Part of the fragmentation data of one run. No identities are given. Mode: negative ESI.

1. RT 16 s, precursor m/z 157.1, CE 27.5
| m/z | rel. int. |
|---|---|
| 157.0 | 100 |
| 112.9 | 10 |
| 139.1 | 6 |
| 98.9 | 2 |
| 111.0 | 1 |
| 71.0 | 1 |
| 116.1 | 1 |
| 128.9 | 1 |
| 97.9 | 1 |
| 97.0 | 1 |
| 83.1 | 1 |

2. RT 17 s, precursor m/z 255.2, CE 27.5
| m/z | rel. int. |
|---|---|
| 236.9 | 100 |
| 255.1 | 50 |
| 211.2 | 29 |
| 237.8 | 17 |
| 235.8 | 10 |
| 193.2 | 10 |
| 246.1 | 9 |
| 203.9 | 8 |
| 206.8 | 7 |
| 226.2 | 7 |
| 241.0 | 6 |
| 171.0 | 5 |
| 126.1 | 5 |
| 195.2 | 4 |
| 155.1 | 4 |
| 113.0 | 3 |
| 116.1 | 3 |
| 197.1 | 2 |
| 172.0 | 2 |
| 129.2 | 2 |
| 191.7 | 1 |
| 217.9 | 1 |

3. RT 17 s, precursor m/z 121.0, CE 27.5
| m/z | rel. int. |
|---|---|
| 120.9 | 100 |
| 77.0 | 5 |

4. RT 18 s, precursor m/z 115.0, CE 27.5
| m/z | rel. int. |
|---|---|
| 115.0 | 100 |
| 70.8 | 2 |
| 97.0 | 1 |
| 96.0 | 1 |

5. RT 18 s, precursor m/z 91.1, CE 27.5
| m/z | rel. int. |
|---|---|
| 90.9 | 100 |
| 59.0 | 7 |
| 71.0 | 7 |
| 88.9 | 6 |
| 61.0 | 1 |

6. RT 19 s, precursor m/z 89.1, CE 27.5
| m/z | rel. int. |
|---|---|
| 89.0 | 100 |
| 59.0 | 1 |
| 60.9 | 1 |

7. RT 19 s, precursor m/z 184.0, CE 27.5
| m/z | rel. int. |
|---|---|
| 165.1 | 100 |
| 139.1 | 75 |
| 89.0 | 61 |
| 140.4 | 24 |
| 100.9 | 20 |
| 141.4 | 20 |
| 119.1 | 16 |
| 155.1 | 13 |
| 56.9 | 13 |
| 125.0 | 11 |
| 156.0 | 11 |
| 166.1 | 11 |
| 121.1 | 10 |
| 108.9 | 9 |
| 68.9 | 9 |
| 184.1 | 7 |
| 125.9 | 7 |
| 109.8 | 6 |
| 93.2 | 6 |
| 145.0 | 5 |
| 147.0 | 5 |
| 93.9 | 5 |
| 113.1 | 4 |
| 154.2 | 4 |
| 153.2 | 3 |
| 72.8 | 2 |
| 137.4 | 2 |
| 167.2 | 2 |
| 123.0 | 2 |
| 122.1 | 2 |
| 86.7 | 2 |
| 111.4 | 1 |

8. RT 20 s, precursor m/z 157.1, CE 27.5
| m/z | rel. int. |
|---|---|
| 157.0 | 100 |
| 112.9 | 10 |
| 139.0 | 4 |
| 117.1 | 2 |
| 128.0 | 2 |
| 137.8 | 2 |
| 87.0 | 2 |
| 125.1 | 1 |
| 111.1 | 1 |
| 99.1 | 1 |
| 129.0 | 1 |
| 137.0 | 1 |

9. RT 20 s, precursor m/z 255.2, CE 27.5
| m/z | rel. int. |
|---|---|
| 237.0 | 100 |
| 238.0 | 36 |
| 236.1 | 35 |
| 255.3 | 24 |
| 211.2 | 9 |
| 192.2 | 9 |
| 100.9 | 7 |
| 242.2 | 6 |
| 246.0 | 6 |
| 193.3 | 6 |
| 207.0 | 4 |
| 247.0 | 4 |
| 252.9 | 4 |
| 137.0 | 4 |
| 234.2 | 3 |
| 214.0 | 3 |
| 216.9 | 3 |
| 228.0 | 2 |
| 197.0 | 2 |
| 227.1 | 2 |
| 231.8 | 2 |
| 177.2 | 2 |
| 193.9 | 2 |
| 167.1 | 1 |
| 209.6 | 1 |

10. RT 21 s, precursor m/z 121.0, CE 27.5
| m/z | rel. int. |
|---|---|
| 120.9 | 100 |
| 76.9 | 3 |
| 93.0 | 1 |

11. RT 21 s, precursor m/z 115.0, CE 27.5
| m/z | rel. int. |
|---|---|
| 115.0 | 100 |
| 97.0 | 2 |
| 71.1 | 1 |

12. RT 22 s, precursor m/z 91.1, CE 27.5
| m/z | rel. int. |
|---|---|
| 90.9 | 100 |
| 59.0 | 6 |
| 70.9 | 4 |
| 88.9 | 4 |

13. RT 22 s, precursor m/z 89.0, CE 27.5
| m/z | rel. int. |
|---|---|
| 88.9 | 100 |
| 71.0 | 1 |

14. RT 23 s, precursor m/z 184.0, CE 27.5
| m/z | rel. int. |
|---|---|
| 165.1 | 100 |
| 139.1 | 92 |
| 88.9 | 72 |
| 141.1 | 27 |
| 108.9 | 23 |
| 124.9 | 19 |
| 100.9 | 16 |
| 139.9 | 12 |
| 96.9 | 8 |
| 69.1 | 7 |
| 155.0 | 7 |
| 164.0 | 7 |
| 120.9 | 6 |
| 56.8 | 6 |
| 92.8 | 6 |
| 92.0 | 6 |
| 167.2 | 4 |
| 135.2 | 4 |
| 151.1 | 4 |
| 111.0 | 3 |
| 73.1 | 3 |
| 91.0 | 3 |
| 136.0 | 3 |
| 123.8 | 2 |
| 122.1 | 2 |
| 113.2 | 2 |
| 174.9 | 2 |
| 126.9 | 2 |
| 166.4 | 2 |
| 101.9 | 1 |
| 136.8 | 1 |

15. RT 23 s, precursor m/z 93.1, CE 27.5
| m/z | rel. int. |
|---|---|
| 92.9 | 100 |

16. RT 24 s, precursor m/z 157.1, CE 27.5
| m/z | rel. int. |
|---|---|
| 157.1 | 100 |
| 139.1 | 7 |
| 113.0 | 5 |
| 100.8 | 3 |
| 112.3 | 2 |
| 125.1 | 1 |
| 95.0 | 1 |
| 141.2 | 1 |
| 127.0 | 1 |
| 71.0 | 1 |

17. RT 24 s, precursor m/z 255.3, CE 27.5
| m/z | rel. int. |
|---|---|
| 236.9 | 100 |
| 255.1 | 30 |
| 232.7 | 28 |
| 237.9 | 25 |
| 246.0 | 24 |
| 210.7 | 24 |
| 242.6 | 12 |
| 183.1 | 9 |
| 238.6 | 5 |
| 226.9 | 4 |
| 233.8 | 4 |
| 223.1 | 4 |
| 164.6 | 3 |
| 112.8 | 3 |
| 200.0 | 3 |
| 212.2 | 2 |
| 134.7 | 2 |
| 143.0 | 2 |
| 187.1 | 2 |
| 179.6 | 2 |
| 125.8 | 1 |
| 193.1 | 1 |
| 240.2 | 1 |

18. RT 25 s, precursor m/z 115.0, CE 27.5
| m/z | rel. int. |
|---|---|
| 114.9 | 100 |
| 71.1 | 2 |
| 96.9 | 1 |

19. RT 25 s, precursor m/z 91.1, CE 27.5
| m/z | rel. int. |
|---|---|
| 90.9 | 100 |
| 71.0 | 6 |
| 59.1 | 6 |
| 89.0 | 3 |

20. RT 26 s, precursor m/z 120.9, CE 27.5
| m/z | rel. int. |
|---|---|
| 121.0 | 100 |
| 77.0 | 5 |
| 100.9 | 1 |

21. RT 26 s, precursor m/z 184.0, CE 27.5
| m/z | rel. int. |
|---|---|
| 139.1 | 100 |
| 165.1 | 74 |
| 89.0 | 55 |
| 97.0 | 37 |
| 137.1 | 22 |
| 140.9 | 21 |
| 125.0 | 18 |
| 140.0 | 16 |
| 166.1 | 14 |
| 150.9 | 14 |
| 155.0 | 14 |
| 152.8 | 13 |
| 92.0 | 12 |
| 114.0 | 11 |
| 109.3 | 10 |
| 121.0 | 10 |
| 167.2 | 9 |
| 147.1 | 6 |
| 124.0 | 6 |
| 113.1 | 5 |
| 115.2 | 4 |
| 98.8 | 4 |
| 72.8 | 4 |
| 101.1 | 3 |
| 110.0 | 2 |
| 128.2 | 2 |
| 93.2 | 2 |
| 167.8 | 2 |

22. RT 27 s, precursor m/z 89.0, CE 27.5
| m/z | rel. int. |
|---|---|
| 88.9 | 100 |
| 71.0 | 1 |

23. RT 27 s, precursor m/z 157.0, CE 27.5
| m/z | rel. int. |
|---|---|
| 157.0 | 100 |
| 113.0 | 10 |
| 139.0 | 8 |
| 137.9 | 3 |
| 95.0 | 2 |
| 110.8 | 2 |
| 112.1 | 1 |
| 98.8 | 1 |
| 85.1 | 1 |
| 127.1 | 1 |
| 141.1 | 1 |
| 128.0 | 1 |

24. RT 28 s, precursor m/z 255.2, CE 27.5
| m/z | rel. int. |
|---|---|
| 236.8 | 100 |
| 255.1 | 56 |
| 211.2 | 18 |
| 236.1 | 16 |
| 237.9 | 12 |
| 232.0 | 11 |
| 212.0 | 10 |
| 238.6 | 10 |
| 183.1 | 10 |
| 246.8 | 7 |
| 228.0 | 6 |
| 209.3 | 6 |
| 232.9 | 5 |
| 146.6 | 4 |
| 246.0 | 4 |
| 241.9 | 3 |
| 110.8 | 3 |
| 149.8 | 3 |
| 194.1 | 3 |
| 239.4 | 2 |
| 224.1 | 2 |
| 195.4 | 2 |
| 127.1 | 1 |
| 118.8 | 1 |
| 192.9 | 1 |
| 155.1 | 1 |
| 234.0 | 1 |

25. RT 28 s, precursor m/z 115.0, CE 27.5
| m/z | rel. int. |
|---|---|
| 114.9 | 100 |
| 97.0 | 2 |

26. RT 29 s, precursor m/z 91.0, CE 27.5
| m/z | rel. int. |
|---|---|
| 91.0 | 100 |
| 70.9 | 7 |
| 59.0 | 5 |
| 89.0 | 3 |

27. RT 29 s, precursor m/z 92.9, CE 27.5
| m/z | rel. int. |
|---|---|
| 93.0 | 100 |

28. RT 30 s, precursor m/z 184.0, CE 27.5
| m/z | rel. int. |
|---|---|
| 139.1 | 100 |
| 165.0 | 64 |
| 88.8 | 47 |
| 165.9 | 26 |
| 109.1 | 25 |
| 153.0 | 19 |
| 68.9 | 17 |
| 140.1 | 15 |
| 155.2 | 14 |
| 93.0 | 13 |
| 125.1 | 11 |
| 112.9 | 11 |
| 136.9 | 7 |
| 119.8 | 6 |
| 121.2 | 5 |
| 92.2 | 4 |
| 91.4 | 4 |
| 101.0 | 4 |
| 96.8 | 4 |
| 122.9 | 4 |
| 141.3 | 3 |
| 133.7 | 3 |
| 86.1 | 3 |
| 175.1 | 3 |
| 102.2 | 3 |
| 167.2 | 2 |
| 85.0 | 2 |
| 73.9 | 2 |
| 137.9 | 1 |
| 111.8 | 1 |
| 95.7 | 1 |

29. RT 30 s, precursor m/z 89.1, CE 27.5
| m/z | rel. int. |
|---|---|
| 88.9 | 100 |
| 70.9 | 1 |

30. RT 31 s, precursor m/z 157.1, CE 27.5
| m/z | rel. int. |
|---|---|
| 157.0 | 100 |
| 113.0 | 8 |
| 138.9 | 4 |
| 111.4 | 2 |
| 138.0 | 1 |
| 128.9 | 1 |
| 70.9 | 1 |
| 99.1 | 1 |

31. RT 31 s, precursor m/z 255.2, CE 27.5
| m/z | rel. int. |
|---|---|
| 236.8 | 100 |
| 255.2 | 29 |
| 247.1 | 10 |
| 237.9 | 7 |
| 210.3 | 5 |
| 211.2 | 5 |
| 192.2 | 5 |
| 136.9 | 4 |
| 225.1 | 4 |
| 184.9 | 4 |
| 227.1 | 3 |
| 127.2 | 3 |
| 177.0 | 3 |
| 151.8 | 3 |
| 113.0 | 3 |
| 240.1 | 2 |
| 245.9 | 2 |
| 161.3 | 2 |
| 154.8 | 2 |
| 182.9 | 2 |
| 138.0 | 1 |
| 219.0 | 1 |
| 211.8 | 1 |
| 84.9 | 1 |

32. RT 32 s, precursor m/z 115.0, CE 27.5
| m/z | rel. int. |
|---|---|
| 114.9 | 100 |
| 70.9 | 2 |
| 58.9 | 1 |
| 96.9 | 1 |
| 86.0 | 1 |

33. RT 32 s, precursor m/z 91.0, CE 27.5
| m/z | rel. int. |
|---|---|
| 90.9 | 100 |
| 71.0 | 7 |
| 59.1 | 5 |
| 89.0 | 3 |
| 75.0 | 1 |

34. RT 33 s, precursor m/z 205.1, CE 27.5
| m/z | rel. int. |
|---|---|
| 124.9 | 100 |
| 187.0 | 88 |
| 161.0 | 8 |
| 126.0 | 4 |
| 188.0 | 3 |
| 142.9 | 3 |
| 205.0 | 2 |
| 145.0 | 2 |
| 160.3 | 1 |
| 101.1 | 1 |

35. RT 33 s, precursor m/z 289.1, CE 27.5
| m/z | rel. int. |
|---|---|
| 271.1 | 100 |
| 270.0 | 4 |
| 272.1 | 3 |

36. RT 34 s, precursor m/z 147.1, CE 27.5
| m/z | rel. int. |
|---|---|
| 129.0 | 100 |
| 146.9 | 6 |

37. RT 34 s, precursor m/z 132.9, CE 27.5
| m/z | rel. int. |
|---|---|
| 133.0 | 100 |
| 115.0 | 32 |
| 87.0 | 1 |
| 71.0 | 1 |

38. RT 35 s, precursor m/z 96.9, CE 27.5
| m/z | rel. int. |
|---|---|
| 97.1 | 100 |
| 79.0 | 1 |

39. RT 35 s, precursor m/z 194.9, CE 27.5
| m/z | rel. int. |
|---|---|
| 177.0 | 100 |
| 96.9 | 3 |

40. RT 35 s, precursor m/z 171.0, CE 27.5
| m/z | rel. int. |
|---|---|
| 78.8 | 100 |
| 171.0 | 5 |
| 153.0 | 3 |

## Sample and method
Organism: Rattus norvegicus
Acquired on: Thermo Q Exactive Orbitrap
Sample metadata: material: brain tissue; method: negative mode, reversed phase C18-PFP; chromatography: Reversed phase; ACE Excel 2 C18-PFP (100 x 2.1mm, 2um)
Dataset: Cocaine administration and withdrawal
Repository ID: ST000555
